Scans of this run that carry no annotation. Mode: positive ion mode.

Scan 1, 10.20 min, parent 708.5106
large (> 50 %): 495.2646 551.3270 607.3901 663.4528
medium (10–50 %): 439.2028 496.2676 552.3302 608.3924 664.4574
small (≤ 10 %): 497.2729 553.3349 609.3972 665.4589

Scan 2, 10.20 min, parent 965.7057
large (> 50 %): 789.5282 877.6141 878.6207
medium (10–50 %): 335.2157 565.3799 597.3923 598.3731 611.3948 653.4778 725.4985 726.5100 737.4987 738.5063 761.5303 764.5098 764.5905 777.5147 790.5331 791.5392 805.5378 837.5873 847.6075 859.6116 860.6035 861.6184 879.6236 901.7237 947.6913 948.6978 965.7077
small (≤ 10 %): 317.2091 333.2056 473.2961 599.3952 685.4461 848.6076

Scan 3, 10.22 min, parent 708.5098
large (> 50 %): 495.2643 551.3268 607.3899
medium (10–50 %): 439.2011 496.2681 552.3303 608.3924 663.4523 664.4561
small (≤ 10 %): 440.2064 497.2717 553.3324 609.3968 665.4578

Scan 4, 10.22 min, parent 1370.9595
large (> 50 %): 663.4521 708.5102
medium (10–50 %): 607.3891 664.4552 709.5136
small (≤ 10 %): 608.3937 665.4589 710.5168

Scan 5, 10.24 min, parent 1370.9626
large (> 50 %): 663.4536 708.5116
medium (10–50 %): 607.3903 664.4570 709.5145 710.5192
small (≤ 10 %): 608.3947 665.4607

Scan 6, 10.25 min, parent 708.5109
large (> 50 %): 495.2646 551.3274 607.3900 663.4532
medium (10–50 %): 439.2010 496.2688 552.3304 608.3926 664.4561
small (≤ 10 %): 440.2056 497.2715 553.3340 609.3922 665.4606

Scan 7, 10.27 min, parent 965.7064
large (> 50 %): 877.6206 878.6218
medium (10–50 %): 317.2086 335.2184 401.2664 473.2870 485.3567 565.3859 573.3754 613.4083 653.4751 654.4717 667.4587 684.4943 695.4852 707.4879 708.4951 709.4969 724.5209 725.4974 726.4985 747.5121 748.5243 749.5280 764.5900 765.5293 766.5309 789.5291 835.6068 836.6089 859.6056 860.6067 879.6237 947.6931 948.7036 965.7097

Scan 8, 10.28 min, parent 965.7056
large (> 50 %): 613.4062 725.5006 765.5250 877.6153 878.6178 965.7053
medium (10–50 %): 317.2067 335.2178 415.2801 471.3416 473.2849 541.3841 557.3765 573.3742 600.4003 614.4103 627.4229 653.4703 654.4792 667.4799 669.4684 684.4924 707.4965 723.5130 724.5206 726.5008 747.5195 748.5223 749.5195 766.5287 779.5608 819.6056 835.6046 836.6150 837.5900 947.6931

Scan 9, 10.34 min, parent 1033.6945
large (> 50 %): 229.0799 325.2099 339.1879 341.2052
medium (10–50 %): 217.0831 230.0809 263.1253 269.1105 323.1886 326.2111 340.2037 357.1930 373.2335 391.2439 399.2462 525.3594 543.3687 557.3508 597.3755 653.4727 654.4770 667.4583 669.4626 686.4589 693.4606 725.4935 726.4984 749.5067 750.4965 819.5773 820.5804 837.5850 838.5889 839.5830 965.7075 966.6989

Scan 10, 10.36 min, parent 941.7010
large (> 50 %): 335.2194 851.5987 853.6135 941.6994
medium (10–50 %): 240.0608 253.0700 333.1989 377.2648 449.2983 461.3593 462.3569 505.2646 562.3815 627.4582 629.4686 630.4799 645.4552 667.4513 683.4839 685.4627 701.4997 702.4933 723.5048 743.5345 783.5728 801.5731 811.6050 812.6236 814.5943 852.5953 854.6053 854.6374 855.6310 923.6922 924.6985 939.6926

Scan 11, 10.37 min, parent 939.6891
large (> 50 %): 853.6157
medium (10–50 %): 240.0635 247.1275 315.1902 317.2092 333.2016 335.2164 377.2664 393.1862 447.3414 449.2854 461.3586 533.3788 541.3815 549.3776 561.3768 627.4509 629.4733 684.4911 685.4893 701.4943 702.4941 741.5263 742.5350 757.5590 766.5399 811.6097 812.6097 833.5947 851.5963 852.6067 854.6255 921.6818 923.6873 924.6930 939.7016

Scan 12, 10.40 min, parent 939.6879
large (> 50 %): 853.6141
medium (10–50 %): 253.0655 317.2084 333.2029 335.2176 377.2616 449.2875 461.3601 541.3834 627.4611 629.4728 701.4932 702.4976 723.5128 724.5127 725.5063 741.5257 753.5215 765.5258 766.5346 771.5698 805.5588 812.6129 813.5859 833.5865 835.5966 836.6046 851.5970 852.6031 854.6184 893.6465 894.6575 921.6733 923.6913 924.7027 939.6950

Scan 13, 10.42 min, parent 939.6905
large (> 50 %): 853.6218 854.6221 939.6926
medium (10–50 %): 333.2048 335.2187 377.2649 447.3449 449.2855 541.3834 627.4604 629.4715 630.4813 701.4896 723.5106 724.5247 725.5062 741.5270 742.5296 753.5554 764.5573 765.5289 781.5590 795.5776 805.5609 806.5670 811.5911 813.5911 814.5876 833.5981 851.5978 852.6005 876.6426 893.6486 894.6550 921.6890 923.6941

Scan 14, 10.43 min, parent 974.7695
large (> 50 %): 689.4921 690.4991 713.4962 801.5842 843.6304 974.7752
medium (10–50 %): 335.2170 461.3529 489.3618 505.3479 529.3854 561.3741 601.4005 605.4055 643.4547 661.4626 662.4699 671.4827 672.4921 673.4904 701.4911 714.4999 715.5108 729.4910 730.4857 770.6525 783.5734 784.5768 785.5884 802.5870 825.6217 826.6252 844.6362 845.6448 885.5995 886.6060

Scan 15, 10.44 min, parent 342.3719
large (> 50 %): 254.2831
medium (10–50 %): 255.2881 272.2943 282.3177 340.3969 342.3769
small (≤ 10 %): 114.1293 198.2209 212.2379 256.3098 273.2982

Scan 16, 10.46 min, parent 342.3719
large (> 50 %): 254.2829 272.2939
medium (10–50 %): 255.2848 273.2985 282.3188 340.3921 342.3701
small (≤ 10 %): 198.2221 226.2591 256.3054 300.3304 310.3489

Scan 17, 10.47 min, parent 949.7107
large (> 50 %): 861.6254 862.6264 949.7099
medium (10–50 %): 319.2224 335.2181 637.4860 653.4681 669.4688 696.4921 780.5826 809.5987 820.6262 863.6234 931.7031 932.7009
small (≤ 10 %): 317.2056 417.2590 485.3629 501.3533 545.3414 565.3806 581.3726 625.4095 635.4661 651.4439 709.4992 710.5082 781.5864 797.5908 821.6129 831.6058 833.6368 834.6461 849.6259 860.6218 933.7191

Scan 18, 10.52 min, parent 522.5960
large (> 50 %): 522.5942
medium (10–50 %): 328.3576
small (≤ 10 %): 161.1691 212.1283 225.2164 226.2531 268.2957 269.2957 270.3159 280.2965 282.3155 296.3286 300.3224 323.3316 324.9532 336.3571 352.3563 352.3931 370.3653 519.3657 520.5706

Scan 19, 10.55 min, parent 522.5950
large (> 50 %): 522.5942
medium (10–50 %): 328.3585
small (≤ 10 %): 95.0871 100.1161 118.0872 212.2345 222.0039 239.2377 256.3022 267.2653 268.2942 269.2935 282.3183 284.3386 296.3312 297.3392 300.3294 304.2419 305.2431 310.3517 315.3207 351.1752 352.3498 356.3831 370.3670 427.4415 442.4179 506.5745 520.5697 520.5928

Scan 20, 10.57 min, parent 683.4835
large (> 50 %): 615.4957
medium (10–50 %): 616.5035
small (≤ 10 %): 171.1199 313.2698 356.3804 359.2497 495.2680 617.4974 680.7183

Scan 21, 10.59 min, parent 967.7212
large (> 50 %): 879.6398
medium (10–50 %): 253.0720 265.1437 335.2191 415.2445 473.2933 485.3602 560.3640 585.3801 587.3960 625.4108 653.4766 695.4915 697.4661 707.4886 708.4951 709.5064 711.4695 712.4995 713.4994 725.4941 737.5051 753.5319 754.5338 766.6089 795.5841 796.5712 837.6047 839.6011 865.6200 866.6164 880.6367 881.6381 901.7202 949.7150 967.7316

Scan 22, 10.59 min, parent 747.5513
large (> 50 %): 433.3054
medium (10–50 %): 434.3145 492.3209 493.3269 505.3250 617.4182 747.5535
small (≤ 10 %): 333.1983 334.2049 335.2160 337.2265 367.1838 378.3254 389.2499 431.2983 435.3070 449.2930 451.3259 491.3074 506.3293 510.3314 524.3128 533.3649 548.3677 575.4052 576.4179 577.4244 618.4175 729.5477

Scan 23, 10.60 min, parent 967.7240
large (> 50 %): 879.6348 880.6389
medium (10–50 %): 335.2161 401.2677 473.2904 485.3594 489.2804 505.2777 557.3773 560.3746 573.3802 653.4705 669.4741 695.4880 707.4907 708.4948 709.4985 712.4911 725.5019 726.4995 753.5316 766.6064 795.5817 796.5835 861.6227 881.6507 949.7112 967.7214
small (≤ 10 %): 181.0490 544.3682 599.3937 624.4025 655.4201 713.4932 839.6020 950.7129

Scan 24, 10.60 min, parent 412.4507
large (> 50 %): 356.3885
medium (10–50 %): 284.3294 300.3268 338.3811 340.3914 357.3944 410.4689
small (≤ 10 %): 254.2825 259.2834 282.3207 285.3352 301.3322 310.3389 354.4152 356.3246

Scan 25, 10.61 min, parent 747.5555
large (> 50 %): 433.3065 617.4196
medium (10–50 %): 434.3098 492.3206 505.3263 618.4197 747.5550
small (≤ 10 %): 207.0968 389.2451 435.3202 493.3224 506.3348 599.4170

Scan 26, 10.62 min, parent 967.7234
large (> 50 %): 879.6334 880.6386 967.7200
medium (10–50 %): 181.0471 253.0677 317.2061 335.2207 393.1852 401.2675 449.2500 473.2858 485.3616 489.2826 501.3511 529.3442 557.3798 560.3652 573.3782 600.3974 601.4030 613.4100 624.4007 653.4750 695.4865 707.4895 708.4895 712.4867 725.4990 726.5018 766.6107 795.5754 796.5823 861.6281 881.6390 949.7104 950.7206

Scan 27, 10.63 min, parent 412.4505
large (> 50 %): 356.3871
medium (10–50 %): 284.3297 300.3277 338.3767 357.3906 410.4719
small (≤ 10 %): 282.3208 301.3216 340.3960

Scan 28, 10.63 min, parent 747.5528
large (> 50 %): 433.3081 617.4167
medium (10–50 %): 434.3156 618.4246 747.5554
small (≤ 10 %): 207.1010 300.3255 337.2362 435.3057 489.3562 599.4090 605.4169 619.4268 730.5515

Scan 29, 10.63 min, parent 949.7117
large (> 50 %): 821.5946
medium (10–50 %): 317.2089 319.2239 636.4718 653.4385 707.4845 709.4876 818.6136 819.5973 820.5786 822.5911 823.5992 859.6035 860.5980 861.6116 929.7001 947.6966 949.7162
small (≤ 10 %): 331.2369 429.2332 460.2780 461.3529 637.4781 667.4483 694.4686 695.4803 699.4538 751.5339 778.5696 807.5940 825.6215 837.6220 863.6491 879.7212 903.6880 931.6974

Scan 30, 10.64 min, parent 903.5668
large (> 50 %): 520.2446 606.2831 903.5651
medium (10–50 %): 460.2237 461.2327 492.2491 505.2223 519.2394 521.2490 548.2778 575.2675 593.2774 607.2872 635.2849 885.5557 886.5574
small (≤ 10 %): 459.2204 493.2618 506.2273 515.2449 522.2530 533.2568 547.2637 549.2825 594.2728 605.2717 608.2910 636.2957 703.3543 887.5675 901.7244

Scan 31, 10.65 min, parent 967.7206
large (> 50 %): 837.5848 879.6313 967.7200
medium (10–50 %): 335.2178 393.1890 405.2581 449.2493 473.2807 485.3581 489.2811 529.3422 541.3852 543.3275 557.3785 560.3672 573.3745 600.3983 601.3962 613.4079 614.4155 627.4210 641.4366 684.4837 685.4640 707.4829 725.4952 737.4897 749.4960 750.5049 766.6077 819.5750 838.5860 839.5969 880.6356 881.6340 949.7120

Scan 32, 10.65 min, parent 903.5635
large (> 50 %): 520.2447 606.2836 903.5617
medium (10–50 %): 460.2271 492.2495 519.2365 521.2477 548.2778 575.2607 593.2714 607.2875 635.2849 886.5597
small (≤ 10 %): 459.2167 461.2319 493.2543 505.2212 506.2257 515.2419 522.2541 533.2550 547.2621 549.2811 576.2668 608.2881 636.2889 703.3459 885.5585 887.5585 901.7299

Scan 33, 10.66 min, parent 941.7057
large (> 50 %): 765.5298 835.6057 853.6161 854.6229
medium (10–50 %): 317.2066 335.2171 541.3805 629.4711 630.4797 683.4907 684.4896 701.4915 702.4987 713.4963 740.5909 753.5231 766.5297 836.6074 837.6213 855.6234 923.6884 924.7001 941.7104
small (≤ 10 %): 336.2232 449.2892 461.3601 597.3798 671.4850 685.4997 699.4791 754.5349 767.5365 781.5389 811.5751 823.6093 906.6877

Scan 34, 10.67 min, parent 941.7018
large (> 50 %): 765.5246 853.6142
medium (10–50 %): 335.2186 541.3864 611.4613 629.4728 683.4819 684.4865 701.4924 702.4988 713.4934 740.5871 753.5226 766.5275 835.6046 836.6079 854.6179 855.6258 923.6928 941.7025
small (≤ 10 %): 317.2050 377.2611 461.3585 600.3956 630.4742 641.4728 685.4875 735.5153 754.5297 767.5287 781.5192 823.6067 825.6139 837.6110 905.6764 924.6974

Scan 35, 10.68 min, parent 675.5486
large (> 50 %): 675.5523
medium (10–50 %): 356.3816
small (≤ 10 %): 173.1244 210.1131 338.3625 356.3514 357.3910 551.3289 627.4361 634.6714 639.4549

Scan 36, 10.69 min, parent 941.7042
large (> 50 %): 765.5255 853.6154 854.6188
medium (10–50 %): 317.2086 335.2180 461.3601 541.3834 629.4753 683.4854 684.4921 701.4949 702.5012 713.4938 740.5869 753.5289 766.5295 835.6049 836.6106 855.6229 923.6917 924.6970 941.7042
small (≤ 10 %): 377.2648 542.3898 597.3751 600.3998 611.4657 630.4781 641.4738 671.4813 685.4913 714.4995 741.5953 755.5786 767.5302 837.6132

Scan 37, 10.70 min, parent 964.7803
large (> 50 %): 685.4603 725.4914 837.5872 879.6280
medium (10–50 %): 207.0975 261.2184 277.2161 301.2115 313.2705 317.2056 335.2159 445.2577 525.3504 541.3812 557.3486 597.3682 637.4766 667.4478 686.4719 697.4828 708.4967 710.5129 726.4975 727.5040 749.4959 750.4995 766.6077 791.5408 819.5791 838.5933 839.6005 861.6281 862.6244 880.6357 949.7111 950.7053

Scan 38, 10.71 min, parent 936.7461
large (> 50 %): 701.4942 853.6146
medium (10–50 %): 109.1018 240.0603 247.1326 281.1356 313.2700 317.2053 335.2164 377.2665 433.2495 447.3396 449.2841 461.3608 505.3428 541.3924 549.3713 573.4837 600.4008 611.4572 629.4728 641.4827 683.4868 684.4904 713.5025 740.5951 741.5325 753.5267 755.5737 765.5300 771.5693 835.6028 905.6830 923.6991
small (≤ 10 %): 261.2177 724.5167

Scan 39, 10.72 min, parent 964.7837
large (> 50 %): 725.5015 879.6364
medium (10–50 %): 109.1013 301.2082 317.2101 335.2199 445.2538 487.3764 503.3654 597.3681 597.4011 655.4944 667.4524 668.4559 685.4616 686.4689 695.4883 709.4968 710.5178 726.4995 727.5092 728.5223 739.5151 750.5404 766.6020 779.5510 781.5981 791.5463 792.5469 837.6052 838.6236 839.6030 861.6207 862.6249 880.6382 949.7094

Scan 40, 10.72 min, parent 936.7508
large (> 50 %): 853.6163
medium (10–50 %): 240.0632 253.0655 261.2198 313.2706 317.2080 335.2174 405.2569 449.2905 461.3605 477.3507 501.3324 505.2737 505.3448 541.3814 573.4865 589.4149 595.4764 597.3742 605.4386 611.4503 613.4024 629.4731 671.4987 683.4894 701.4951 713.5013 723.5156 724.5235 740.5839 741.5325 765.5372 771.5697 812.6129 835.6046 923.6902

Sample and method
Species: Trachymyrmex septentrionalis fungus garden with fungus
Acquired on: maXis
Material: fungus garden
Method: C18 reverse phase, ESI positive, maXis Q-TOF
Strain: JKS1884
Extract: dichloromethane-methanol 2:1
Data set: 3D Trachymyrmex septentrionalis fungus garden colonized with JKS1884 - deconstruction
